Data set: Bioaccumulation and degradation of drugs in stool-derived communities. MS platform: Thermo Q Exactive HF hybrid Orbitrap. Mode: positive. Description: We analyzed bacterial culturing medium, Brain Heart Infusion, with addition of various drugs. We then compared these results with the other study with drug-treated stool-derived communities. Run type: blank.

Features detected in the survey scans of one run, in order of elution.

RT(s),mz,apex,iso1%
36,196.9567,3.1e5,-
36,185.9833,2.6e5,-
36,109.5218,2.2e5,-
36,203.0915,1.5e5,-
36,324.8763,1.4e5,-
36,168.1231,1.1e5,-
36,157.0352,4.9e5,-
36,256.0267,3.8e5,-
36,79.0344,2.5e5,-
36,345.9308,2.2e5,-
36,398.0942,2.2e5,-
36,163.9906,1.6e5,-
36,396.9777,1.4e5,-
36,131.9300,1.2e5,-
36,291.8847,2.2e5,-
36,409.8202,1.8e5,-
36,220.9761,1.7e5,-
36,582.5933,1.5e5,-
36,231.1704,1.3e5,-
36,287.8984,1.2e5,-
36,77.0393,1.2e5,-
36,189.1233,1.1e5,-
36,82.2279,1.1e5,-
36,460.2690,1.1e5,-
36,134.9563,1.1e5,-
36,182.1653,1.0e5,-
36,100.5103,7.8e4,-
37,264.1442,3.9e5,-
37,333.1919,3.8e5,-
37,180.0219,2.8e5,-
37,300.2016,2.2e5,-
37,264.8730,1.6e5,-
37,201.9991,1.5e5,-
37,160.9693,1.4e5,-
37,342.0637,1.3e5,-
37,429.4051,1.3e5,-
37,357.8766,1.1e5,-
37,120.0558,8.5e4,-
37,136.1121,5.5e5,-
37,108.0810,3.7e5,-
37,139.9987,3.6e5,-
37,183.0295,3.3e5,-
37,354.9319,2.8e5,-
37,130.9665,2.6e5,-
37,239.1488,2.5e5,-
37,249.1346,1.5e5,-
37,385.2453,1.3e5,-
37,391.2842,1.3e5,-
37,233.1120,1.2e5,-
37,178.9749,1.2e5,-
37,183.6807,1.2e5,-
37,130.5334,1.2e5,-
37,330.9295,1.0e5,-
37,232.0267,1.0e5,-
37,437.8133,9.2e4,-
37,139.9926,7.6e4,-
38,355.8762,4.4e5,-
38,181.0144,2.9e5,-
38,124.0759,2.5e5,-
38,183.0008,2.2e5,-
38,225.0151,1.6e5,-
38,101.0964,1.3e5,-
38,163.9649,1.1e5,-
38,300.8972,9.6e4,-
38,156.1019,7.4e4,-
38,209.9460,3.5e5,-
38,377.8292,1.9e5,-
38,304.8917,1.7e5,-
38,98.5142,9.6e4,-
38,187.9808,9.6e4,-
38,141.1386,9.0e4,-
38,133.0320,7.8e4,-
38,139.0502,1.5e5,-
38,114.9673,1.4e5,-
38,141.9275,1.2e5,-
38,304.9165,1.2e5,-
38,200.9723,1.1e5,-
38,155.1178,9.3e4,-
38,227.1277,9.2e4,-
39,99.0140,3.5e5,-
39,360.8202,1.3e5,-
39,68.9941,1.2e5,-
39,100.0396,7.6e4,-
39,320.8844,2.0e5,-
39,196.1592,1.5e5,-
39,309.8951,1.4e5,-
39,214.0316,1.3e5,-
39,169.0971,1.2e5,-
39,101.0712,1.1e5,-
39,202.9750,9.7e4,-
39,208.1908,8.7e4,-
39,251.0470,8.4e4,-
40,110.5221,6.5e5,-
40,302.9157,3.3e5,-
40,318.7923,2.9e5,-
40,372.9782,1.2e5,-
40,183.0095,9.6e4,-
40,111.5214,9.5e4,-
40,242.0112,2.0e5,-
40,112.0759,1.2e5,-
40,137.1074,1.1e5,-
40,156.9907,8.9e4,-
40,183.9847,3.3e5,-
40,115.9796,1.4e5,-
40,223.0535,1.2e5,-
40,324.2014,1.1e5,-
40,159.1492,9.2e4,-
40,98.9724,8.4e4,-
41,214.1016,1.5e5,-
41,263.0576,1.1e5,-
41,228.2323,8.4e4,-
41,141.1022,6.9e4,-
41,107.0705,7.8e5,-
41,135.1016,2.3e5,-
41,708.5110,2.1e5,-
41,220.1695,1.4e5,-
41,331.0022,1.2e5,-
41,208.1544,9.5e4,-
41,355.9328,8.2e4,-
41,168.9196,7.4e4,-
42,199.9752,6.5e5,-
42,182.9976,2.0e5,-
42,237.1962,2.9e5,-
42,201.9991,1.6e5,-
42,155.0815,9.8e4,-
42,400.8215,9.1e4,-
43,299.9126,4.6e5,-
43,182.9385,2.8e5,-
43,111.5221,1.7e5,-
43,194.1176,1.6e5,-
43,404.8159,1.3e5,-
43,478.8224,1.1e5,-
43,241.0017,1.1e5,-
43,132.1298,8.4e4,-
43,408.8238,7.0e4,-
43,355.0407,7.0e4,-
43,331.9149,3.0e5,-
43,437.7963,1.3e5,-
43,124.0898,1.0e5,-
43,250.9725,8.9e4,-
43,155.1179,8.6e4,-
43,82.0656,8.1e4,-
43,330.9312,8.0e4,-
43,132.0737,7.8e4,-
43,198.1490,6.7e4,-
43,331.0774,1.8e5,-
43,171.9930,1.7e5,-
43,396.9027,1.6e5,-
43,179.0639,7.1e4,-
43,191.9622,6.2e4,-
44,234.0971,1.7e5,-
44,235.1190,1.2e5,-
44,208.1079,8.5e4,-
44,254.1609,8.3e4,-
44,709.5143,8.2e4,-
44,141.0659,6.8e4,-
44,182.9757,4.2e5,-
44,115.0949,1.5e5,-
44,103.0505,1.0e5,-
44,171.1379,8.9e4,-
45,99.0140,2.7e5,-
45,157.0059,1.4e5,-
45,396.2931,1.2e5,-
45,196.1192,1.1e5,-
45,98.0967,1.1e5,-
45,249.1959,1.1e5,-
45,101.0793,9.8e4,-
45,211.1327,8.3e4,-
45,131.0816,7.5e4,-
45,214.0775,1.8e5,-
45,593.5976,1.0e5,-
45,146.0600,8.4e4,-
45,174.1278,6.8e4,-
46,183.0322,1.9e5,-
46,125.0822,1.6e5,-
46,108.0446,8.4e4,-
46,122.1218,8.2e4,-
46,108.5178,6.8e4,-
46,110.5221,5.0e5,-
46,227.9954,2.4e5,-
46,373.9255,1.6e5,-
46,216.0952,1.4e5,-
46,172.1526,1.1e5,-
46,141.1385,9.5e4,-
46,140.1070,7.5e4,-
46,269.0220,2.9e5,-
46,154.1226,8.2e4,-
47,415.9442,1.8e5,-
47,348.0301,1.6e5,-
47,286.0249,1.1e5,-
47,201.9991,1.1e5,-
47,565.0588,1.1e5,-
47,319.0739,2.5e5,-
47,500.8865,8.4e4,-
47,165.0911,8.4e4,-
48,277.0794,2.8e5,-
48,541.0412,1.7e5,-
48,334.1859,1.3e5,-
48,99.0444,1.2e5,-
48,167.1069,8.5e4,-
48,279.0369,7.4e4,-
48,227.1279,7.4e4,-
48,300.2015,7.1e4,-
48,326.0483,4.6e5,20
48,445.0879,3.3e5,-
48,182.9948,3.3e5,-
48,242.2841,1.9e5,-
48,198.1765,1.8e5,-
48,402.9568,1.7e5,-
48,212.1181,1.5e5,-
48,702.1406,1.4e5,-
48,206.1902,9.5e4,-
48,117.0660,8.7e4,-
48,298.0533,8.5e5,14
48,285.0216,7.2e5,-
48,661.1148,5.2e5,50
48,450.0657,4.8e5,85
48,130.1591,4.5e5,-
48,123.0967,4.2e5,-
48,523.0308,4.1e5,23
48,106.0502,3.4e5,-
48,564.0572,3.3e5,-
48,423.9776,3.2e5,-
48,464.1325,2.8e5,-
48,340.0750,2.2e5,-
48,325.0649,2.1e5,-
48,421.1103,1.8e5,-
48,504.8808,1.7e5,-
48,260.1255,1.7e5,-
48,385.0739,1.6e5,-
48,250.1285,1.6e5,-
48,279.0456,1.5e5,-
48,422.0987,1.4e5,-
48,279.0800,1.2e5,-
48,109.1014,1.1e5,-
48,60.0643,1.1e5,-
48,640.9654,1.0e5,-
48,234.0576,9.3e4,-
48,198.1489,9.2e4,-
48,139.1118,9.2e4,-
48,88.1140,8.8e4,-
48,466.1332,7.3e4,-
48,100.0396,6.7e4,-
49,339.0799,2.9e5,-
49,384.9464,2.3e5,-
49,278.0475,2.0e5,-
49,329.1755,2.0e5,-
49,299.0484,1.9e5,-
49,288.2897,1.8e5,-
49,429.9691,1.3e5,-
49,138.9922,1.3e5,-
49,195.0270,1.2e5,-
49,316.0196,1.2e5,-
49,668.9607,1.2e5,-
49,154.0863,1.1e5,-
49,235.1190,1.1e5,-
49,244.1907,1.0e5,-
49,311.1850,1.0e5,-
49,195.1381,9.5e4,-
49,134.1176,9.3e4,-
49,306.1910,8.1e4,-
49,502.8821,3.8e5,-
49,124.0759,3.4e5,-
49,307.0035,3.1e5,-
49,274.2740,2.8e5,-
49,452.9339,1.4e5,-
49,117.0742,9.3e4,-
49,184.0906,9.2e4,-
49,196.2196,9.2e4,-
49,127.0867,8.7e4,-
49,140.1070,8.6e4,-
49,304.9021,6.6e4,-
49,394.3528,6.2e4,-
50,214.1453,1.1e5,-
50,237.1696,9.2e4,-
50,95.0495,9.0e4,-
50,142.0863,1.3e5,-
50,153.0109,1.1e5,-
50,313.9288,9.8e4,-
50,194.1176,9.1e4,-
50,224.9960,7.1e4,-
51,183.9844,2.1e5,-
51,117.1469,1.4e5,-
51,331.9158,7.4e4,-
51,366.7981,6.6e4,-
51,99.0140,2.4e5,-
51,387.9412,2.0e5,-
51,214.1016,1.7e5,-
51,224.9883,1.1e5,-
51,142.9561,6.5e4,-
51,242.0110,3.9e5,-
51,219.1743,2.3e5,-
51,182.2935,7.5e4,-
52,359.9101,1.4e5,-
52,336.8027,1.2e5,-
52,464.7226,1.2e5,-
52,264.8730,1.0e5,-
52,111.5214,9.2e4,-
52,294.2064,8.8e4,-
52,239.1488,8.4e4,-
52,190.9783,7.6e4,-
52,101.0712,6.8e4,-
52,304.9162,6.7e4,-
52,178.1591,6.5e4,-
52,182.9403,2.1e5,-
52,178.1226,1.7e5,-
52,255.0064,1.5e5,-
52,214.0324,1.1e5,-
52,133.0318,9.7e4,-
52,101.1076,9.5e4,-
52,137.9984,9.2e4,-
52,121.0843,6.6e4,-
52,250.9728,6.4e4,-
53,405.8244,2.3e5,-
53,198.1766,1.7e5,-
53,183.0008,1.4e5,-
53,180.1019,1.4e5,-
53,152.1070,1.1e5,-
53,152.0707,8.7e4,-
53,449.8142,8.1e4,-
53,110.5189,7.6e4,-
53,114.9658,7.5e4,-
53,309.8954,7.3e4,-
53,709.5136,7.1e4,-
53,360.8200,7.1e4,-
53,132.0656,5.6e4,-
53,98.0604,1.8e5,-
53,182.9725,1.8e5,-
53,246.2428,1.0e5,-
53,183.6808,7.6e4,-
53,82.2280,7.0e4,-
53,123.9645,6.7e4,-
53,134.0449,6.3e4,-
53,82.2284,5.2e4,-
53,214.0305,1.0e5,-
53,120.0257,7.5e4,-
53,141.1023,6.7e4,-
54,183.0316,2.2e5,-
54,178.9749,1.1e5,-
54,395.7955,9.0e4,-
54,241.0018,7.2e4,-
54,107.0705,7.5e5,-
54,355.8763,3.0e5,-
54,196.1803,1.3e5,-
54,314.8498,1.2e5,-
54,331.8957,1.2e5,-
54,81.0451,6.9e4,-
54,127.0868,6.3e4,-
55,89.0713,1.1e5,-
55,202.1590,1.0e5,-
55,664.4567,8.3e4,-
55,155.9855,8.0e4,-
55,118.0626,7.9e4,-
55,196.1557,7.9e4,-
55,268.1040,7.3e4,-
55,224.1281,1.1e5,-
55,150.1277,7.0e4,-
55,140.9913,6.5e4,-
56,160.9645,3.8e5,-
56,214.1016,1.5e5,-
56,99.0920,9.7e4,-
56,140.1263,7.1e4,-
56,160.9692,6.8e4,-
56,111.0807,6.7e4,-
56,184.1332,6.1e4,-
56,82.0656,5.0e4,-
56,186.1852,9.2e4,-
56,214.0700,8.8e4,-
56,262.1510,6.8e4,-
56,164.1071,6.4e4,-
56,168.9197,5.4e4,-
56,200.1921,8.7e4,-
56,460.2696,7.2e4,-
56,112.9563,6.2e4,-
56,219.1574,5.6e4,-
57,333.9307,1.3e5,-
57,193.9593,1.0e5,-
57,366.7978,7.2e4,-
57,122.0715,6.5e4,-
57,198.2351,4.0e4,-
57,168.0655,1.8e5,-
57,179.0638,9.8e4,-
57,358.2013,8.1e4,-
57,316.8910,7.1e4,-
57,209.1536,5.2e4,-
58,198.1767,2.1e5,-
58,216.0952,1.2e5,-
58,409.8202,9.8e4,-
58,146.0601,8.9e4,-
58,109.1015,7.3e4,-
58,98.9725,5.3e4,-
58,156.1019,4.7e4,-
58,183.9847,2.2e5,-
58,232.0267,9.3e4,-
58,214.0741,6.8e4,-
58,424.3629,6.7e4,-
58,318.8867,5.0e5,-
58,372.9781,1.1e5,-
58,233.0920,6.8e4,-
58,263.0576,6.7e4,-
